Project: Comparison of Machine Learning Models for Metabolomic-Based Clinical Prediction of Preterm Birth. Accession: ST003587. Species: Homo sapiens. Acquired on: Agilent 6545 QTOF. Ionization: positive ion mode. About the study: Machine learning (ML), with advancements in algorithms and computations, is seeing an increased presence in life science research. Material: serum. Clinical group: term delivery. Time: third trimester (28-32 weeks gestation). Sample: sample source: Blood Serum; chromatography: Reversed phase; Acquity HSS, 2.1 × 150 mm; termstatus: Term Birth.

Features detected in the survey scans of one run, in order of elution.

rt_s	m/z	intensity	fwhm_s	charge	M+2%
198	255.083	6.8e2	11	-	-
198	196.095	4.8e2	13	-	-
198	222.112	4.4e2	8	-	-
198	256.115	4.7e2	6	-	-
198	309.179	4.0e2	3	-	-
198	258.169	1.4e3	3	-	-
199	250.104	6.3e2	5	-	-
199	191.092	1.5e3	3	-	-
200	209.078	2.5e3	5	-	-
200	200.096	4.0e2	5	-	-
200	199.058	1.2e3	8	-	-
200	195.074	2.2e3	3	-	-
200	220.058	7.8e2	3	-	-
201	152.070	4.2e2	5	-	-
201	582.297	8.2e2	3	-	-
201	97.991	4.1e2	2	-	-
201	269.030	4.0e2	3	-	-
201	542.293	1.9e3	2	1	-
201	254.100	8.6e2	3	-	-
201	228.123	7.3e2	3	-	-
201	124.007	7.0e2	4	-	-
201	277.116	6.2e2	9	-	-
201	115.076	5.9e2	3	-	-
201	205.044	4.8e2	3	-	-
202	229.104	2.7e3	5	1	-
202	367.148	1.4e3	6	-	-
202	323.156	1.0e3	4	-	-
202	103.528	7.2e2	5	-	-
202	124.041	7.2e2	3	-	-
202	173.065	5.7e2	2	-	-
202	121.539	5.1e2	2	-	-
202	139.073	5.1e2	2	-	-
202	98.976	4.7e2	5	-	-
202	114.970	4.4e2	4	-	-
202	191.030	4.2e2	2	-	-
202	223.094	3.8e2	3	-	-
202	271.114	2.0e3	7	-	-
202	167.997	1.5e3	4	-	-
202	145.086	1.3e3	3	-	-
202	109.064	1.1e3	3	-	-
